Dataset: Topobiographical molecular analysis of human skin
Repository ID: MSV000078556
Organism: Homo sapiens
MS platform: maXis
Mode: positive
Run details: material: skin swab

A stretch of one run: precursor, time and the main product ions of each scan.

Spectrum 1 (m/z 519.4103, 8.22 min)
115.110 96
117.090 93
173.151 332
175.131 82
214.154 97
231.195 126
233.173 106
269.717 148
270.218 95
272.195 77
289.237 64
298.740 85
299.240 69
405.316 63
510.890 999
511.391 507
511.892 216
512.393 89
513.368 194
513.871 116
514.374 50
519.403 771

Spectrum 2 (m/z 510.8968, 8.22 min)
115.112 412
117.089 476
173.153 991
185.129 179
214.153 183
231.193 846
233.175 383
234.176 217
243.173 302
261.204 204
269.719 336
270.221 238
289.233 302
298.737 319
301.217 242
405.321 217
424.317 166
453.829 247
462.353 208
463.367 170
464.829 166
510.891 999

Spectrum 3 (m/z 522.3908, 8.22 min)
115.111 239
117.091 174
173.152 535
175.132 126
231.194 255
233.173 147
243.175 122
269.716 167
270.219 138
272.194 284
289.236 152
298.740 133
299.240 122
330.235 149
510.890 999
511.392 748
511.895 378
513.367 779
513.872 377
519.404 526
519.905 557
522.384 926

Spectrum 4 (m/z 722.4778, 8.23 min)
598.491 83
599.496 47
603.432 49
625.487 97
626.515 329
627.517 140
642.513 999
643.514 317
644.523 127
647.468 174

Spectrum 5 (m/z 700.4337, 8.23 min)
283.109 74
585.429 309
603.443 999
604.446 439
605.451 90
619.410 104
620.418 52
622.421 45
625.492 50

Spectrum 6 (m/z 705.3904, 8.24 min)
177.051 18
239.086 37
243.120 22
265.104 74
309.126 25
365.134 49
384.028 18
405.301 23
409.330 19
449.326 23
537.374 28
541.412 23
585.432 203
586.435 97
587.444 20
603.438 20
604.438 23
605.439 43
625.487 56
626.513 69
627.520 19
705.384 999

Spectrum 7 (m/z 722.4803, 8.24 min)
143.926 54
227.126 54
305.212 57
307.850 72
338.120 60
366.125 65
383.277 60
399.235 60
416.250 57
433.694 54
450.317 60
524.864 72
625.498 109
626.510 137
627.521 93
642.515 999
642.788 67
643.512 248
644.523 67
645.521 70
646.528 60
647.467 70

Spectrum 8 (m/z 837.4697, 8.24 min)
122.031 43
241.195 39
283.113 66
327.119 39
353.148 41
397.992 43
455.279 41
619.459 45
717.513 463
718.520 179
719.516 64
721.534 45
735.514 89
736.524 196
737.520 101
738.517 95
749.410 86
750.417 134
818.405 43
834.391 68
835.610 91
837.461 999

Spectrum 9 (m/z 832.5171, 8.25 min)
189.093 41
283.113 57
627.232 43
707.468 64
717.509 151
731.572 119
732.571 75
733.563 41
735.520 999
736.525 338
737.527 160
749.411 151
750.411 75
752.414 43
830.645 54

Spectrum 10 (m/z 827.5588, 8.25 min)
159.102 65
226.949 76
229.994 69
231.192 110
254.912 65
270.223 76
296.217 72
329.241 65
335.235 69
423.319 72
529.388 82
567.392 76
691.550 79
707.483 82
730.569 999
731.569 230
732.562 110
735.521 707
736.531 93
749.390 76
762.527 72
807.951 76

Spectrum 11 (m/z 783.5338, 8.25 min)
133.087 88
189.097 77
365.137 69
370.838 77
373.335 73
613.472 50
663.459 50
686.541 999
687.546 307
688.539 115
691.495 880
692.505 146
693.496 73
707.481 54
749.555 73
780.575 77

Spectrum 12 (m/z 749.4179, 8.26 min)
115.111 68
173.152 72
185.130 26
231.195 27
239.085 42
243.120 35
272.699 30
287.145 33
289.244 35
298.742 27
327.763 26
395.810 26
629.462 292
630.466 104
647.465 39
648.483 73
649.480 28
650.481 30
669.514 32
670.513 28
746.070 28
749.410 999

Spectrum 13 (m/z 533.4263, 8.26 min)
173.152 389
231.195 271
247.046 313
291.242 229
305.078 313
343.273 220
365.139 296
370.793 262
405.315 212
484.357 440
485.376 220
487.342 271
521.861 542
522.360 305
522.867 288
524.905 914
525.409 999
530.366 254
530.864 643
531.332 669
531.366 305
531.870 296

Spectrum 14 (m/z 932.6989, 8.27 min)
159.079 52
173.150 81
175.027 52
196.891 47
233.174 49
254.176 47
279.229 59
291.242 47
335.198 47
347.285 47
358.282 74
464.360 52
524.370 44
640.768 49
749.411 56
794.441 71
795.444 37
802.625 47
834.592 47
891.615 39
928.516 69
932.689 999

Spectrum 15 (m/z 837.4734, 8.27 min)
133.986 180
138.137 164
139.055 148
173.154 156
201.050 164
234.183 187
281.099 148
423.205 219
424.932 164
478.175 148
488.113 148
525.867 187
705.383 180
717.512 999
718.510 593
719.516 172
735.531 265
736.528 359
737.513 187
749.409 390
757.571 180
769.384 156

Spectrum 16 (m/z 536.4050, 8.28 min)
90.975 204
115.106 204
173.146 439
174.154 295
177.087 174
283.732 174
289.235 242
341.771 393
350.776 174
510.887 356
511.392 242
511.891 250
514.372 197
524.905 295
525.409 681
526.425 287
532.845 575
533.345 318
533.421 999
533.848 325
533.922 848
534.419 507

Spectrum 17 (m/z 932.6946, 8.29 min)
173.150 144
191.134 76
289.238 76
525.360 80
571.752 72
793.440 95
794.440 57
833.598 99
891.644 68
892.635 72
919.024 72
929.548 72
932.683 999

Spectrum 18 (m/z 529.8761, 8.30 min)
115.112 364
117.086 265
173.152 652
231.191 254
249.068 254
251.159 265
269.726 156
290.235 191
309.703 265
347.276 283
365.148 185
405.319 162
510.893 185
511.396 260
521.355 999
521.855 710
522.365 398
522.862 248
524.907 421
525.401 254
525.912 150
526.361 179

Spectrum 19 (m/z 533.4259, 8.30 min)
115.112 137
173.152 140
231.191 170
249.061 147
280.180 207
289.238 124
309.199 150
365.135 134
481.226 110
521.363 277
521.856 217
522.358 217
522.843 117
524.901 244
525.405 264
525.906 124
529.870 167
530.367 291
530.869 284
531.337 321
531.833 167
533.419 999

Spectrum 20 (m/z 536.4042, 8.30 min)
98.058 113
173.151 197
175.129 128
185.143 113
204.163 118
291.212 113
314.246 123
405.313 128
510.896 300
511.388 197
511.889 212
524.903 325
525.411 655
525.918 251
532.848 187
533.350 266
533.419 999
533.847 310
533.918 738
534.339 197
534.424 354
536.400 990

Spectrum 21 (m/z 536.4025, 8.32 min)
115.111 192
117.088 180
173.155 230
191.024 130
225.046 136
241.195 130
243.182 168
270.223 136
289.229 186
393.937 136
486.840 261
524.902 149
525.414 564
525.897 279
532.858 428
533.347 391
533.420 490
533.855 310
533.923 695
534.417 279
534.844 143
536.398 999

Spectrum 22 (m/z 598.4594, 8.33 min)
115.077 91
133.088 87
157.121 106
175.131 91
233.173 139
261.709 91
272.168 84
320.761 91
325.224 91
429.280 109
524.862 117
525.374 87
560.913 98
589.934 211
590.431 219
590.947 113
591.433 113
591.942 84
595.917 117
596.479 233
596.515 84
598.453 999

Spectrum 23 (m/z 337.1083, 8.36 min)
147.118 951
257.241 904
335.187 999

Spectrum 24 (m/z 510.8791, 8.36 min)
115.110 439
117.090 231
173.152 999
174.154 114
175.131 117
185.131 110
214.154 161
231.194 366
233.173 174
241.198 153
243.174 276
261.207 127
269.717 271
270.221 245
289.235 158
291.218 122
298.737 213
299.235 107
301.219 143
327.760 106
371.232 119
405.323 133

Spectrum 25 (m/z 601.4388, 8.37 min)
116.086 77
141.109 102
157.122 294
158.127 105
166.070 83
175.127 96
177.119 83
215.162 138
262.206 80
365.136 96
407.305 121
487.314 149
589.939 267
590.440 325
590.941 121
591.451 212
592.416 94
592.914 94
593.417 140
598.450 999
598.952 906
599.454 484

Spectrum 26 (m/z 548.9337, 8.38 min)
115.077 98
115.109 122
117.095 135
173.153 385
231.192 118
241.197 101
269.717 294
272.698 162
282.279 115
299.241 152
300.283 105
301.215 101
397.274 101
406.313 125
539.912 580
540.410 517
540.916 206
541.419 118
542.384 243
542.897 138
547.425 149
548.927 999

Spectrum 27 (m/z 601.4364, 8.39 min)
115.075 86
116.079 83
157.122 262
175.133 146
204.163 139
233.179 93
235.164 153
280.186 86
349.261 139
407.305 90
411.265 109
429.275 100
589.940 574
590.435 441
590.947 136
591.446 126
592.411 279
592.915 139
598.456 846
598.952 999
599.458 557
601.432 896

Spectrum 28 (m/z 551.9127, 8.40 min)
173.150 323
231.194 353
262.198 169
269.724 290
272.698 195
289.239 228
298.743 165
300.282 151
371.243 147
539.914 290
540.416 941
540.914 316
541.413 151
542.392 683
542.893 386
543.392 379
548.423 790
548.926 687
549.430 540
549.504 242
549.927 309
551.905 999

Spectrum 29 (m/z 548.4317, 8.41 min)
115.111 69
117.089 39
173.152 178
174.156 35
175.131 40
231.194 70
233.172 36
241.200 47
269.718 76
272.193 57
289.236 39
291.217 38
298.740 119
301.215 47
539.911 535
540.415 407
540.915 153
541.418 47
542.391 90
542.891 113
543.396 39
548.425 999

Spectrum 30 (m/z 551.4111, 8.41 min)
115.111 208
117.091 137
173.153 311
214.154 105
231.195 199
233.176 98
243.173 108
269.720 131
289.236 101
298.741 105
539.912 383
540.412 820
540.915 346
542.387 411
542.890 221
543.392 208
548.424 752
548.500 138
548.927 999
549.429 421
549.507 142
551.404 919

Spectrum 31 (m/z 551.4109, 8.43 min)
115.111 162
117.090 162
173.152 321
214.154 80
231.194 152
243.175 74
269.715 118
270.221 81
272.196 103
298.741 99
301.217 82
347.278 85
539.911 555
540.412 528
540.917 285
542.389 319
542.890 279
543.394 92
548.425 619
548.927 731
549.428 265
551.404 999

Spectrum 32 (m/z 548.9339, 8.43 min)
115.111 93
117.090 105
173.152 301
214.154 86
231.194 126
233.175 86
243.173 49
269.718 132
289.236 47
298.740 108
301.215 71
327.757 68
356.780 42
405.320 42
539.912 999
540.414 628
540.914 208
541.419 74
542.390 226
542.894 194
543.392 59
548.927 767

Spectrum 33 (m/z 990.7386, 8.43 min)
116.118 74
173.151 78
211.125 74
231.194 137
239.842 85
289.227 74
301.144 70
307.244 70
337.094 107
383.935 85
399.775 74
408.926 89
593.520 74
615.516 70
926.323 52
949.677 67
990.728 999

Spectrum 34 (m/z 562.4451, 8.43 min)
115.108 64
173.150 67
174.144 67
231.194 131
251.161 76
309.198 70
457.862 76
540.405 70
542.371 99
550.379 88
550.869 120
551.881 70
553.927 143
554.425 117
554.459 70
558.899 129
559.354 172
559.391 187
559.887 102
560.374 99
560.877 129
562.439 999

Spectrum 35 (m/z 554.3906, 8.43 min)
115.109 83
173.152 155
174.153 43
175.130 41
185.135 53
214.154 123
231.194 75
243.175 111
272.198 58
301.214 75
301.722 51
542.389 161
542.893 251
543.394 144
543.897 44
550.906 629
551.406 999
551.908 739
552.409 199
554.383 325

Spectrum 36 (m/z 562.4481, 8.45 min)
173.151 513
233.175 219
249.048 198
250.157 281
312.749 322
338.720 192
342.764 192
368.251 192
502.314 192
539.896 219
550.885 397
551.363 212
553.925 780
554.426 698
554.954 253
555.427 246
558.892 629
559.391 999
559.898 287
560.374 411
560.391 328
560.863 240

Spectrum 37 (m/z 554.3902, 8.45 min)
115.112 57
117.090 45
173.151 155
214.154 80
231.195 56
233.172 40
243.174 105
272.194 66
272.697 78
301.217 73
429.281 60
542.388 123
542.891 257
543.392 237
543.892 65
550.903 676
551.404 999
551.905 676
552.406 239
554.383 379

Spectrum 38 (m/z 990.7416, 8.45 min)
157.121 558
173.157 500
174.157 676
203.122 617
231.190 823
242.060 764
253.872 617
304.781 558
314.848 558
323.018 617
413.254 382
529.405 617
552.361 558
553.388 558
553.858 764
555.370 558
949.679 999
950.697 911
987.530 588
987.763 500

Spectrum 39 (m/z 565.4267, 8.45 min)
115.110 120
173.151 314
219.173 76
231.195 120
289.230 100
298.744 68
342.280 76
429.275 73
479.759 71
540.416 206
542.386 115
542.904 100
553.928 364
554.428 350
554.928 109
555.431 73
561.866 159
562.380 159
562.440 638
562.939 896
563.442 679
565.419 999

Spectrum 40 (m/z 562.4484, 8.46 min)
115.112 87
116.116 44
117.088 77
173.151 47
231.198 43
233.173 37
249.064 52
280.183 41
539.905 54
541.339 36
542.379 36
550.878 99
551.381 87
551.890 40
553.925 164
554.429 188
558.893 67
559.389 186
559.889 126
560.362 85
560.857 36
562.442 999

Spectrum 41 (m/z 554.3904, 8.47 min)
115.111 88
173.152 155
174.155 42
185.135 45
214.154 139
231.192 51
243.176 111
272.196 95
272.696 56
301.215 64
301.717 42
542.389 188
542.890 306
543.392 212
543.896 83
550.903 732
551.405 999
551.907 697
552.407 215
554.384 542

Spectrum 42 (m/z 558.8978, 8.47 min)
115.109 53
117.091 78
173.151 209
231.192 134
280.179 67
289.142 54
289.238 83
307.101 45
309.201 118
347.282 48
367.134 61
405.328 48
539.907 48
550.378 179
550.877 250
551.878 72
553.928 206
554.436 89
554.923 59
555.377 69
555.877 57
558.891 999

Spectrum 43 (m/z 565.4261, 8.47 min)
115.110 172
173.153 280
231.197 102
233.169 97
269.717 52
289.239 56
347.275 68
521.403 68
539.907 59
540.405 99
540.921 59
553.925 260
554.430 237
554.929 108
561.257 61
561.864 195
562.368 140
562.442 734
562.870 79
562.943 999
563.446 423
565.420 816

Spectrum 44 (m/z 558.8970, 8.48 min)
115.112 93
117.089 79
173.153 157
231.194 71
251.165 56
280.183 64
289.239 41
309.207 74
309.705 55
338.218 44
339.749 45
367.239 43
539.906 85
550.377 400
550.879 241
551.377 191
551.883 57
553.931 168
554.434 91
555.383 38
555.890 41
558.890 999

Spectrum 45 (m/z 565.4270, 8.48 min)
115.110 63
117.089 110
173.153 154
231.191 72
232.197 50
291.213 59
313.253 57
539.911 92
540.414 145
540.920 63
542.383 53
553.929 216
554.428 125
554.936 98
561.864 202
562.373 193
562.442 759
562.866 128
562.944 857
563.377 56
563.445 444
565.420 999

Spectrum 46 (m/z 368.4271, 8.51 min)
95.088 103
107.964 84
162.049 72
285.815 84
366.133 267
368.423 999

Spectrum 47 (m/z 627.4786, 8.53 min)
115.073 109
117.091 105
157.118 144
203.028 89
206.145 93
215.160 194
279.717 89
290.732 171
300.234 93
435.829 97
505.336 101
553.380 237
553.887 190
554.384 93
554.443 93
561.877 113
618.968 171
619.450 229
621.944 245
624.964 93
625.436 148
627.474 999

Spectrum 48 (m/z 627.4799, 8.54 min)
115.075 82
117.091 99
133.085 52
157.121 203
206.142 58
215.158 99
233.173 153
283.280 71
290.720 52
319.747 71
349.248 63
389.306 60
553.385 82
553.894 80
554.385 69
565.182 54
618.959 350
619.466 114
619.958 76
620.458 82
625.447 138
627.472 999

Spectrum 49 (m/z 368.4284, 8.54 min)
135.005 279
216.920 430
324.328 221
365.137 232
366.141 999

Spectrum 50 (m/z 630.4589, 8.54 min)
157.122 167
158.125 99
158.964 91
205.153 74
215.169 113
249.187 74
264.185 71
290.723 133
383.413 74
429.281 71
553.380 133
553.880 93
561.276 71
618.954 461
619.462 176
619.965 158
620.468 93
621.429 99
625.814 74
627.470 914
627.972 999
628.472 314

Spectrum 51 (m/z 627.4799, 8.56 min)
115.074 29
157.120 59
215.162 39
233.173 46
234.176 27
235.160 31
251.187 26
290.718 44
291.227 34
377.798 21
547.336 23
553.374 23
618.959 157
619.457 140
619.959 39
621.434 35
622.431 36
623.975 41
624.502 23
624.939 69
625.443 45
627.474 999

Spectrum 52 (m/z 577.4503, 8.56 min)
115.110 141
117.088 159
144.072 89
173.151 155
175.139 181
241.198 115
261.114 100
272.204 92
277.211 133
289.238 115
298.738 141
299.188 89
337.108 92
356.781 107
489.344 89
499.831 100
568.937 392
569.435 274
570.430 100
571.914 126
574.375 122
577.443 999

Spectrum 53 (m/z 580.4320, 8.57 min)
115.110 265
173.152 232
175.133 99
231.193 101
233.174 117
289.237 104
298.734 109
301.217 96
319.267 83
357.280 168
539.903 91
568.933 478
569.432 451
569.935 150
570.437 96
571.409 232
571.901 139
572.419 104
577.444 817
577.947 839
578.450 537
580.425 999

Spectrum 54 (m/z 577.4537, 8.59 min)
115.111 76
117.091 60
173.154 146
174.156 27
231.192 43
233.173 70
241.212 23
269.719 45
272.197 34
298.735 40
299.242 35
327.756 36
328.256 27
347.279 22
568.934 341
569.434 212
569.936 89
570.437 42
571.412 61
571.911 46
572.402 29
577.447 999

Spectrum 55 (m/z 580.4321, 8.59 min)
115.112 136
117.090 62
173.153 170
231.192 148
233.170 49
269.715 95
289.238 55
298.742 129
299.241 51
301.215 49
327.757 70
568.932 404
569.432 439
569.937 145
570.436 131
571.408 191
571.915 156
572.410 57
577.445 638
577.947 951
578.449 610
580.426 999

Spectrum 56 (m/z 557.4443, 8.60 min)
105.067 183
115.113 261
173.152 461
175.134 209
209.786 191
213.024 183
233.169 278
261.705 209
295.194 183
313.207 226
393.239 183
408.194 226
537.462 235
543.487 200
550.369 843
550.895 313
553.878 634
554.389 999
554.481 339
554.885 600
555.420 391
555.481 295

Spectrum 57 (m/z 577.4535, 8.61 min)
115.111 53
117.090 81
173.152 173
214.152 34
231.194 81
233.175 44
243.174 36
269.720 69
272.199 25
289.235 38
291.211 25
298.739 66
327.762 49
328.262 39
356.782 37
568.934 400
569.436 316
569.936 103
570.437 45
571.409 88
571.914 84
577.447 999

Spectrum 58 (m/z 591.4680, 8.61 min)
115.111 55
116.964 53
127.146 58
173.151 63
231.193 88
233.168 58
249.052 55
365.130 81
394.810 63
553.377 71
561.417 66
568.925 66
579.399 101
579.887 68
582.946 93
583.047 55
583.464 134
587.909 96
588.392 116
589.386 156
589.888 66
591.461 999

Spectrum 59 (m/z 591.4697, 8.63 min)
117.087 32
173.152 74
231.194 82
233.936 31
253.204 31
313.244 30
339.233 28
342.286 28
347.263 34
568.938 41
569.434 44
579.911 49
582.947 205
583.450 58
584.457 27
587.908 109
588.418 44
588.885 75
588.919 93
589.405 79
589.799 28
591.463 999

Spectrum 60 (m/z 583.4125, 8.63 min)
115.110 71
173.152 140
174.156 56
185.132 55
214.154 112
231.194 45
243.176 89
272.195 69
301.216 52
330.239 43
571.411 120
571.914 185
572.416 121
579.925 652
580.426 999
580.928 753
581.428 299
583.404 339

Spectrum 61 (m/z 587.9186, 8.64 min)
115.110 136
173.153 108
174.151 100
231.195 142
280.186 165
338.220 116
405.315 80
484.811 67
554.448 67
568.926 139
579.102 75
579.395 214
579.898 281
580.388 90
580.907 103
582.949 474
583.443 149
583.945 67
584.413 90
584.917 106
586.412 80
587.911 999

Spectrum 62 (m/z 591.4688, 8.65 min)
115.110 69
117.089 29
173.152 84
231.194 45
233.170 28
308.261 28
309.208 32
312.752 34
347.280 26
568.934 31
569.427 39
579.395 42
579.899 30
580.392 44
582.949 95
583.448 100
583.953 58
587.910 53
588.414 117
588.908 159
589.416 93
591.462 999

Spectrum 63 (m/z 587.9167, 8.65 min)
115.077 51
115.108 49
173.151 92
174.159 49
231.200 47
233.179 42
249.165 36
289.231 78
347.276 52
365.142 36
460.333 39
568.934 73
579.396 151
579.902 156
580.405 113
580.755 65
582.950 175
583.460 112
583.894 60
584.414 122
584.940 46
587.911 999
